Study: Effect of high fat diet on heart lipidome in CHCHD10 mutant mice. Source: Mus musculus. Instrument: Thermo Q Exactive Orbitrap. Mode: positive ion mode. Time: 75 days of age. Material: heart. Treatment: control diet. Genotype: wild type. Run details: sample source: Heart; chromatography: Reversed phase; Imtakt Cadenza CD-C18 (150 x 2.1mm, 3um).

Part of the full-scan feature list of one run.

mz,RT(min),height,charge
604.5067,20.47,2.4e6,1
1154.0755,20.47,1.8e6,1
667.6702,20.47,1.2e6,1
653.6543,20.47,1.0e6,1
652.5868,20.47,6.0e5,1
624.6038,20.47,5.8e5,-
888.6449,20.47,4.1e5,-
846.6323,20.47,3.9e5,1
264.2681,20.47,3.1e5,-
593.5139,20.49,1.9e6,1
391.2838,20.49,8.6e5,-
530.5297,20.49,7.7e5,1
700.4735,20.51,5.1e5,1
822.5996,20.53,5.6e6,1
664.5880,20.53,4.1e6,1
551.5503,20.53,1.7e6,1
678.6025,20.53,1.6e6,1
844.5809,20.53,9.2e5,1
618.5815,20.53,9.0e5,1
600.5703,20.53,6.6e5,1
715.5873,20.53,5.3e5,-
553.3895,20.53,5.1e5,-
692.6171,20.53,5.0e5,-
263.2367,20.53,4.6e5,-
652.6700,20.53,4.1e5,-
551.6312,20.53,3.4e5,-
695.5601,20.53,3.2e5,-
728.6018,20.53,3.1e5,-
726.4892,20.55,9.9e5,1
792.5894,20.55,8.3e5,-
972.7347,20.55,6.5e5,-
709.5004,20.55,5.1e5,-
994.7145,20.55,4.9e5,1
962.7851,20.55,4.6e5,1
598.5763,20.55,3.9e5,-
850.5643,20.55,3.3e5,-
674.5708,20.55,2.7e5,1
717.5422,20.57,1.5e6,1
1180.0910,20.57,9.1e5,1
808.6578,20.57,7.3e5,-
740.5906,20.57,6.3e5,1
744.6253,20.59,3.2e6,1
826.6638,20.59,2.4e6,1
636.5997,20.59,1.6e6,1
693.6854,20.59,1.2e6,1
829.5890,20.59,1.2e6,-
679.6707,20.59,1.1e6,1
714.5869,20.59,9.8e5,-
556.5447,20.59,6.2e5,1
771.6449,20.59,5.7e5,-
651.6198,20.59,4.1e5,-
624.2355,20.61,3.6e6,1
798.6004,20.61,3.1e6,1
630.5215,20.61,2.6e6,1
650.6184,20.61,6.0e5,-
1184.1228,20.61,4.7e5,-
665.6544,20.61,3.7e5,1
807.6073,20.63,5.4e6,-
691.5261,20.63,5.4e6,1
665.5108,20.63,2.8e6,1
707.5004,20.63,2.2e6,1
946.7177,20.63,1.9e6,1
968.6989,20.63,1.8e6,1
864.6454,20.63,1.8e6,-
923.6062,20.63,6.8e5,1
682.4876,20.63,5.8e5,-
626.5861,20.63,2.9e5,-
800.6506,20.65,4.8e6,1
854.6025,20.65,2.5e6,1
920.6407,20.65,1.0e6,1
726.5405,20.65,9.4e5,1
669.5439,20.65,8.1e5,1
828.6888,20.65,7.6e5,1
906.6178,20.65,5.4e5,-
644.5966,20.65,3.6e5,-
971.7536,20.65,2.9e5,-
802.5717,20.67,4.2e6,1
892.6776,20.67,4.0e6,1
874.6983,20.67,6.4e5,1
1022.7489,20.67,4.4e5,-
919.6958,20.67,3.3e5,-
746.6042,20.69,1.9e6,1
776.5934,20.69,5.7e5,-
903.6527,20.71,8.5e5,1
818.5457,20.71,4.8e5,-
876.6820,20.73,1.1e6,1
872.6352,20.73,9.7e5,-
823.1609,20.73,9.3e5,-
738.6010,20.73,8.1e5,-
625.5177,20.73,5.3e5,-
874.6327,20.73,5.2e5,-
733.5873,20.73,4.6e5,-
866.6611,20.75,6.0e6,1
775.6689,20.75,2.2e6,1
752.5941,20.75,9.6e5,1
363.2888,20.75,4.4e5,-
897.6354,20.75,3.9e5,-
642.5451,20.77,2.4e6,1
819.6937,20.77,2.0e6,1
770.6431,20.77,9.0e5,-
1191.7786,20.77,8.2e5,1
739.6056,20.77,7.0e5,-
645.5432,20.79,1.8e6,1
385.2731,20.79,1.6e6,1
835.6062,20.79,1.4e6,-
759.5730,20.79,5.8e5,-
611.5425,20.81,5.4e6,1
846.6207,20.81,2.8e6,1
569.5393,20.81,1.7e6,-
839.6956,20.81,1.4e6,1
706.5729,20.81,1.2e6,-
771.6463,20.81,9.3e5,-
873.6384,20.81,8.0e5,-
802.6771,20.81,6.9e5,1
1192.4899,20.81,6.3e5,-
845.7205,20.81,5.7e5,-
886.5858,20.81,5.6e5,-
626.5127,20.83,4.3e6,1
604.5771,20.83,3.9e6,-
588.5574,20.83,2.6e6,1
668.5605,20.83,1.0e6,-
345.3265,20.83,7.6e5,-
878.6380,20.83,6.1e5,-
633.6159,20.83,5.8e5,-
806.6407,20.83,5.5e5,2
651.5351,20.83,3.3e5,-
868.6771,20.84,5.5e6,1
896.6354,20.84,9.7e5,-
648.5541,20.84,4.5e5,-
732.5858,20.86,3.2e6,1
783.6092,20.86,2.5e6,1
732.6255,20.86,2.0e6,1
810.1501,20.86,1.7e6,-
707.5759,20.86,3.4e5,-
729.5617,20.86,3.3e5,-
877.6396,20.88,1.1e6,-
890.6577,20.88,5.5e5,1
598.5408,20.88,4.8e5,-
942.7742,20.88,2.9e5,-
894.6271,20.90,1.8e6,1
762.6373,20.90,1.3e6,1
865.6476,20.90,1.0e6,-
609.5329,20.90,8.1e5,-
996.7335,20.90,7.8e5,1
388.3416,20.90,7.4e5,-
754.5729,20.90,6.7e5,1
868.6079,20.90,6.2e5,1
750.6240,20.90,4.2e5,-
778.5721,20.92,3.1e6,-
568.5664,20.94,8.6e5,1
904.6809,20.94,6.6e5,1
920.6414,20.94,6.1e5,-
800.5535,20.94,4.9e5,1
996.3096,20.94,4.2e5,1
867.6068,20.94,3.4e5,-
871.6201,20.94,3.4e5,-
603.5321,20.94,3.0e5,-
832.6204,20.96,9.9e5,1
473.3986,20.96,6.0e5,-
820.6800,20.96,3.2e5,-
738.6262,20.96,2.8e5,-
903.6529,20.96,2.7e5,-
712.5859,20.98,5.6e6,1
717.5421,20.98,2.3e6,1
733.5166,20.98,8.2e5,1
800.6704,20.98,7.3e5,-
665.4902,20.98,4.3e5,1
367.3203,20.98,2.7e5,-
631.4687,20.98,2.6e5,-
627.5354,21.00,3.1e6,1
644.5608,21.00,2.2e6,1
649.5161,21.00,1.9e6,1
669.5441,21.00,1.4e6,1
341.3046,21.00,1.2e6,1
615.4957,21.00,7.4e5,1
822.6479,21.00,7.0e5,-
337.2733,21.00,6.2e5,-
670.5767,21.00,5.8e5,-
742.6173,21.00,5.0e5,1
675.5324,21.00,4.1e5,-
665.5846,21.00,3.7e5,-
707.5003,21.02,4.3e6,1
800.6159,21.02,2.6e6,1
564.6439,21.02,2.2e6,1
653.5500,21.02,9.1e5,1
822.5976,21.02,7.5e5,1
902.6994,21.02,5.1e5,-
629.5118,21.02,4.4e5,-
609.5243,21.02,4.4e5,-
879.7016,21.02,3.6e5,-
832.5826,21.02,3.4e5,-
515.4124,21.02,2.9e5,-
793.6133,21.02,2.8e5,-
580.5658,21.04,5.4e6,1
667.5266,21.04,5.3e6,1
796.5821,21.04,3.5e6,1
602.5475,21.04,2.7e6,1
828.6481,21.04,2.1e6,1
683.5006,21.04,1.6e6,1
850.6309,21.04,1.2e6,-
